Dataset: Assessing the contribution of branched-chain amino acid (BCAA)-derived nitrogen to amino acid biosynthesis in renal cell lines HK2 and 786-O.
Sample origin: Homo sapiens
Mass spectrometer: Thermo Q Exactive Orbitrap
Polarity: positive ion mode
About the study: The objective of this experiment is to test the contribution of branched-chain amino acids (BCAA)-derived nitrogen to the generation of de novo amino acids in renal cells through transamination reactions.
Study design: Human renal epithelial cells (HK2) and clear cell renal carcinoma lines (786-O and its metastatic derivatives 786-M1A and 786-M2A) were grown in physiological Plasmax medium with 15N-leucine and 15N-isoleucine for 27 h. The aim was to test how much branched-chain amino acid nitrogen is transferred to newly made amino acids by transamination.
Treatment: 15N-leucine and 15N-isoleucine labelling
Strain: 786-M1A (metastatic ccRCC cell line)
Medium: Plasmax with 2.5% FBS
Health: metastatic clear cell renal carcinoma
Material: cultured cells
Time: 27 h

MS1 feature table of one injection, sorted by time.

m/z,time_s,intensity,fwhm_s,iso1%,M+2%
139.050,663,1.5e5,11,-,-
129.127,663,1.3e5,19,-,-
612.180,663,9.6e4,16,-,-
137.079,663,9.4e4,10,-,-
111.044,663,9.3e4,19,-,-
132.065,663,9.3e4,34,-,-
400.180,663,9.2e4,11,-,-
111.074,663,8.5e4,20,-,-
246.078,664,1.6e5,20,-,-
237.169,664,1.2e5,28,-,-
125.090,664,1.1e5,31,-,-
146.027,664,1.1e5,16,-,-
367.129,664,1.0e5,10,-,-
246.132,664,9.7e4,14,-,-
391.161,664,9.5e4,8,-,-
419.314,664,8.5e4,13,-,-
409.171,665,9.0e5,14,21,-
232.039,665,2.5e5,26,-,-
199.990,665,1.8e5,18,-,-
173.091,665,9.4e4,25,-,-
412.111,667,1.2e5,11,-,-
214.006,667,1.2e5,19,-,-
155.106,667,1.1e5,25,-,-
151.111,667,1.1e5,43,-,-
155.046,667,1.0e5,11,-,-
322.153,668,1.5e5,35,-,-
345.104,668,1.5e5,14,-,-
139.049,668,1.5e5,9,-,-
344.227,668,1.2e5,9,-,-
239.982,668,9.2e4,13,-,-
201.159,668,8.4e4,26,-,-
363.186,669,1.1e5,11,-,-
385.315,669,1.0e5,8,-,-
253.998,669,9.7e4,19,-,-
556.439,669,8.9e4,16,-,-
576.191,670,4.7e5,18,21,-
568.183,670,1.4e5,23,-,-
199.144,670,1.4e5,10,-,-
183.101,670,1.2e5,16,-,-
158.096,670,1.2e5,8,-,-
100.039,670,1.1e5,31,-,-
365.104,672,8.0e5,21,18,-
184.143,672,2.4e5,11,-,-
389.110,672,1.5e5,9,-,-
540.445,672,1.2e5,8,-,-
210.169,672,1.2e5,8,-,-
188.127,672,1.1e5,19,-,-
234.018,672,9.5e4,13,-,-
174.112,672,9.4e4,23,-,-
142.116,672,8.4e4,18,-,-
395.160,673,2.8e5,19,-,-
184.006,673,2.6e5,9,-,-
367.119,673,2.1e5,13,-,-
240.170,673,1.8e5,29,-,-
184.089,673,1.7e5,23,-,-
537.164,673,1.7e5,39,-,-
271.103,673,1.7e5,13,-,-
156.101,673,1.3e5,30,-,-
134.081,673,1.2e5,26,-,-
143.039,673,1.1e5,14,-,-
302.146,673,1.1e5,25,-,-
156.041,674,9.3e5,19,-,-
284.031,674,4.1e5,31,-,-
222.028,674,2.2e5,16,-,-
245.149,674,1.8e5,41,-,-
610.181,674,1.8e5,57,-,-
212.062,674,1.7e5,18,-,-
247.226,674,9.9e4,35,-,-
614.481,674,9.7e4,11,-,-
124.999,675,3.5e5,23,-,-
263.049,675,2.3e5,14,-,-
87.044,675,1.6e5,20,-,-
125.107,675,1.6e5,46,-,-
340.027,675,1.5e5,23,-,-
129.077,675,1.5e5,10,-,-
142.086,675,1.2e5,18,-,-
172.109,675,1.2e5,24,-,-
256.058,675,1.0e5,14,-,-
84.044,677,9.6e5,355,-,-
185.070,677,4.8e5,30,-,-
228.036,677,2.2e5,16,-,-
336.139,677,2.1e5,15,-,-
570.455,677,1.2e5,31,-,-
88.050,677,9.2e4,31,-,-
184.045,678,4.3e5,14,-,-
184.004,678,2.7e5,26,-,-
358.120,678,2.0e5,9,-,-
212.125,678,1.8e5,8,-,-
166.097,678,1.8e5,20,-,-
160.096,678,1.3e5,28,-,-
276.165,678,1.2e5,8,-,-
187.998,678,1.1e5,26,-,-
205.081,678,1.0e5,15,-,-
461.137,678,1.0e5,15,-,-
186.076,679,1.1e6,36,8,-
98.984,679,9.5e5,16,-,-
231.097,679,7.3e5,11,-,-
184.099,679,6.5e5,8,-,-
417.141,679,4.7e5,15,10,-
251.184,679,4.0e5,59,-,-
184.062,679,3.6e5,31,-,-
405.198,679,2.7e5,61,-,-
184.086,679,2.6e5,23,-,-
184.057,679,1.8e5,26,-,-
350.325,679,1.4e5,50,-,-
212.032,679,1.3e5,5,-,-
367.138,679,1.2e5,18,-,-
264.053,679,9.7e4,23,-,-
116.143,679,9.2e4,9,-,-
332.184,680,3.1e5,55,24,-
100.115,680,2.0e5,11,-,-
232.094,680,1.4e5,10,-,-
156.592,680,1.1e5,6,-,-
168.123,680,1.1e5,15,-,-
121.966,680,8.7e4,14,-,-
188.091,680,8.7e4,57,-,-
255.064,682,1.4e5,13,-,-
268.028,682,1.3e5,11,-,-
254.993,682,1.2e5,44,-,-
173.020,682,1.0e5,11,-,-
136.949,682,8.7e4,14,-,-
158.153,683,5.6e5,129,-,-
166.026,683,1.2e5,11,-,-
250.987,683,9.6e4,10,-,-
101.109,684,1.8e5,13,-,-
141.138,684,1.6e5,15,-,-
268.892,684,1.4e5,15,-,-
284.170,684,1.1e5,14,-,-
334.001,684,1.0e5,30,-,-
162.928,684,9.1e4,16,-,-
245.185,684,8.8e4,35,-,-
100.101,685,1.8e5,10,-,-
100.115,685,1.8e5,14,-,-
424.361,685,1.6e5,20,-,-
311.199,685,1.2e5,19,-,-
234.040,685,8.7e4,14,-,-
139.050,687,1.6e5,24,-,-
212.974,687,1.6e5,8,-,-
165.113,687,1.4e5,14,-,-
100.121,687,9.9e4,21,-,-
190.992,688,2.0e5,11,-,-
432.067,688,1.4e5,19,-,-
276.118,688,1.4e5,20,-,-
241.030,688,1.2e5,11,-,-
178.058,689,1.9e5,39,-,-
260.052,689,1.7e5,10,-,-
191.065,689,1.0e5,9,-,-
300.035,689,9.0e4,9,-,-
252.003,689,8.6e4,9,-,-
301.069,690,1.8e5,13,-,-
144.992,690,1.5e5,8,-,-
260.043,690,1.2e5,13,-,-
158.173,690,1.1e5,8,-,-
320.078,690,9.6e4,9,-,-
136.075,692,8.2e5,40,-,-
275.102,692,8.0e5,40,12,-
112.050,692,3.1e5,15,-,-
245.060,692,1.8e5,13,-,-
145.133,692,1.6e5,18,-,-
378.070,692,1.6e5,8,-,-
214.968,692,1.2e5,11,-,-
383.114,692,1.2e5,6,-,-
128.143,692,1.0e5,45,-,-
109.064,692,9.1e4,25,-,-
193.094,693,6.9e5,25,-,-
149.023,693,6.7e5,60,-,-
348.069,693,4.8e5,18,-,-
298.096,693,3.1e5,28,-,-
402.145,693,1.7e5,9,-,-
349.066,693,1.6e5,15,-,-
131.081,693,9.7e4,15,-,-
610.230,693,8.7e4,15,-,-
308.063,694,1.5e5,9,-,-
224.136,694,1.4e5,10,-,-
420.161,694,1.3e5,10,-,-
251.089,694,1.3e5,15,-,-
299.092,694,1.1e5,15,-,-
431.071,695,5.1e5,11,-,-
212.127,695,1.7e5,20,-,-
402.136,695,1.7e5,18,-,-
342.201,695,1.4e5,11,-,-
247.165,695,1.1e5,115,-,-
220.177,695,8.6e4,19,-,-
401.139,697,9.1e5,19,-,-
98.984,697,8.7e5,23,-,-
250.092,697,2.9e5,19,-,-
168.065,697,2.0e5,10,-,-
199.083,697,1.7e5,16,-,-
380.336,697,1.4e5,99,-,-
212.081,697,1.3e5,22,-,-
423.031,697,1.2e5,10,-,-
212.065,697,1.2e5,13,-,-
129.102,697,1.2e5,16,-,-
625.113,698,1.1e6,10,35,13
630.068,698,9.1e5,11,32,-
422.034,698,5.9e5,11,-,-
212.086,698,2.6e5,26,-,-
234.024,698,2.1e5,10,-,-
236.149,698,1.3e5,15,-,-
212.060,698,1.2e5,19,-,-
199.179,698,1.2e5,16,-,-
112.069,698,1.1e5,49,-,-
177.112,698,8.5e4,8,-,-
88.075,699,7.3e5,20,-,-
138.054,699,6.7e5,11,-,-
405.008,699,4.0e5,10,-,-
162.112,699,4.0e5,5,-,-
280.091,699,3.9e5,14,-,-
144.065,699,3.2e5,10,-,-
234.064,699,2.1e5,35,-,-
216.013,699,1.8e5,9,-,-
103.086,699,1.5e5,26,-,-
128.107,699,1.3e5,13,-,-
646.033,699,1.1e5,9,-,-
159.149,699,9.5e4,34,-,-
187.143,699,9.2e4,5,-,-
234.113,699,9.0e4,10,-,-
225.122,699,8.9e4,19,-,-
104.107,700,6.1e5,5,-,-
652.050,700,3.8e5,11,37,-
674.032,700,2.4e5,11,36,-
183.101,700,1.2e5,15,-,-
347.166,700,1.0e5,9,-,-
262.150,700,9.9e4,9,-,-
188.211,700,8.9e4,30,-,-
335.156,702,1.7e5,50,-,-
364.120,702,1.5e5,15,-,-
237.995,702,1.1e5,6,-,-
115.075,702,1.1e5,6,-,-
336.309,702,8.5e4,32,-,-
246.132,703,1.1e5,18,-,-
126.054,703,1.0e5,20,-,-
213.159,704,1.0e5,20,-,-
92.070,706,1.1e5,34,-,-
88.050,706,1.0e5,28,-,-
324.058,707,4.8e5,12,-,-
615.152,707,3.1e5,8,31,-
274.091,707,2.0e5,8,-,-
292.102,707,1.9e5,8,-,-
425.043,707,1.0e5,8,-,-
170.128,707,9.0e4,140,-,-
139.086,707,8.4e4,10,-,-
158.165,708,1.1e5,30,-,-
147.162,709,2.5e5,16,-,-
112.112,709,2.1e5,52,-,-
350.986,709,1.9e5,15,-,-
162.928,709,1.2e5,14,-,-
155.117,709,1.1e5,124,-,-
221.138,709,9.4e4,18,-,-
684.200,709,8.6e4,10,-,-
309.202,711,5.9e5,20,-,-
147.168,711,3.9e5,62,-,-
310.234,711,3.7e5,50,19,-
202.921,711,3.7e5,15,-,-
86.096,711,3.4e5,18,-,-
234.917,711,2.9e5,14,-,-
242.157,711,1.6e5,25,-,-
308.885,711,1.3e5,10,-,-
333.188,711,9.3e4,24,-,-
104.110,712,4.8e5,11,-,-
268.892,712,2.7e5,13,-,-
274.909,712,1.7e5,11,-,-
104.078,712,1.7e5,15,-,-
203.955,712,1.2e5,15,-,-
144.927,712,1.1e5,10,-,-
136.949,712,1.0e5,15,-,-
160.180,713,1.9e5,16,-,-
168.945,713,1.7e5,14,-,-
182.084,713,1.2e5,14,-,-
413.264,713,1.2e5,40,-,-
88.075,715,7.7e5,15,-,-
104.136,715,2.0e5,12,-,-
237.169,715,1.2e5,120,-,-
310.206,715,9.9e4,27,-,-
98.984,716,7.0e5,5,-,-
104.110,716,5.8e5,10,-,-
129.138,716,5.6e5,64,-,-
335.072,716,4.6e5,12,-,-
104.096,716,3.3e5,10,-,-
104.119,716,1.4e5,6,-,-
137.983,716,1.4e5,24,-,-
198.185,716,1.3e5,93,-,-
306.938,716,1.3e5,5,-,-
104.120,716,1.0e5,6,-,-
138.066,716,9.0e4,65,-,-
189.073,716,8.7e4,25,-,-
232.140,717,5.3e5,12,-,-
178.992,717,3.5e5,8,-,-
200.974,717,2.3e5,7,-,-
240.966,717,2.1e5,5,-,-
104.112,717,1.9e5,13,-,-
104.078,717,1.8e5,6,-,-
348.989,717,1.6e5,17,-,-
106.111,717,1.6e5,15,-,-
316.187,717,1.5e5,18,-,-
104.113,717,1.5e5,10,-,-
104.098,717,1.2e5,10,-,-
340.913,717,9.8e4,5,-,-
210.169,717,8.7e4,97,-,-
254.173,717,8.5e4,28,-,-
203.222,718,1.8e5,16,-,-
143.039,718,9.2e4,25,-,-
104.135,720,1.4e5,19,-,-
104.099,720,1.2e5,14,-,-
279.685,721,5.4e5,14,29,-
162.112,721,4.1e5,10,-,-
290.145,721,2.6e5,5,-,-
122.081,721,2.6e5,77,-,-
302.146,721,1.5e5,17,-,-
277.094,721,1.3e5,4,-,-
290.185,721,8.8e4,38,-,-
98.984,722,7.6e5,6,-,-
263.123,722,7.0e5,5,-,-
156.138,722,3.7e5,339,-,-
132.114,722,2.3e5,13,-,-
342.201,722,1.8e5,6,-,-
309.087,723,1.0e6,39,-,-
149.057,723,7.9e5,26,-,-
147.076,723,5.2e5,31,-,-
131.047,723,1.6e5,34,-,-
257.148,723,1.5e5,125,-,-
116.107,723,1.4e5,52,-,-
97.039,723,1.2e5,131,-,-
132.065,723,9.4e4,47,-,-
130.049,725,9.8e5,30,-,-
142.026,725,2.8e5,15,-,-
158.081,725,2.0e5,114,-,-
184.064,725,1.5e5,11,-,-
639.122,725,1.3e5,7,-,-
212.080,725,9.8e4,10,-,-
293.097,726,1.4e5,36,-,-
198.112,726,1.2e5,123,-,-
247.047,726,1.1e5,54,-,-
261.241,726,9.0e4,39,-,-
138.055,727,1.9e5,23,-,-
144.065,727,1.8e5,33,-,-
239.148,727,1.5e5,392,-,-
120.065,727,1.5e5,20,-,-
450.017,727,1.2e5,40,-,-
144.974,727,8.8e4,38,-,-
223.074,728,7.0e5,14,-,-
204.086,728,5.9e5,19,-,-
186.076,728,2.8e5,18,-,-
217.987,730,1.1e5,48,-,-
126.055,731,1.0e5,46,-,-
670.776,731,9.5e4,50,-,-
142.948,732,1.0e6,60,-,-
373.910,732,2.5e5,24,-,-
150.037,732,9.8e4,116,-,-
460.823,733,5.4e5,35,-,-
416.859,733,4.5e5,21,-,-
358.875,733,3.3e5,43,-,-
191.066,733,2.4e5,13,-,-
338.900,733,2.1e5,44,-,-
482.804,733,1.7e5,34,-,-
280.164,733,1.6e5,119,-,-
338.075,735,6.5e5,14,10,-
122.071,735,3.0e5,26,-,-
266.114,735,2.2e5,31,-,-
236.994,735,1.7e5,40,-,-
256.927,735,1.4e5,24,-,-
140.081,735,1.0e5,26,-,-
602.763,735,8.8e4,34,-,-
276.154,735,8.4e4,11,-,-
240.924,736,4.0e5,48,-,-
316.960,736,3.1e5,30,-,-
430.860,736,2.8e5,26,-,-
190.049,736,1.7e5,121,-,-
433.885,736,1.6e5,21,-,-
139.097,736,1.3e5,23,-,-
293.944,736,1.0e5,23,-,-
578.773,736,9.6e4,30,-,-
170.096,736,9.2e4,121,-,-
572.800,736,8.5e4,53,-,-
438.841,737,8.2e5,28,9,-
447.066,737,5.5e5,11,-,-
260.010,737,4.1e5,55,-,-
140.010,737,3.9e5,184,-,-
336.893,737,3.1e5,28,-,-
190.957,737,2.1e5,20,-,-
144.975,737,2.0e5,13,-,-
188.957,737,2.0e5,20,-,-
144.047,737,1.6e5,29,-,-
144.964,737,1.0e5,33,-,-
528.837,737,1.0e5,31,-,-
448.063,737,8.5e4,9,-,-
275.933,738,2.1e5,30,-,-
324.058,738,1.6e5,11,-,-
580.781,738,1.4e5,31,-,-
550.818,738,1.4e5,35,-,-
436.877,738,1.3e5,36,-,-
558.799,738,1.2e5,29,-,-
143.106,738,9.9e4,109,-,-
678.756,738,9.1e4,40,-,-
429.031,740,5.5e5,31,-,-
391.283,740,5.0e5,400,-,-
203.006,740,2.0e5,48,-,-
277.179,740,1.1e5,39,-,-
698.731,740,9.0e4,15,-,-
226.106,740,8.9e4,64,-,-
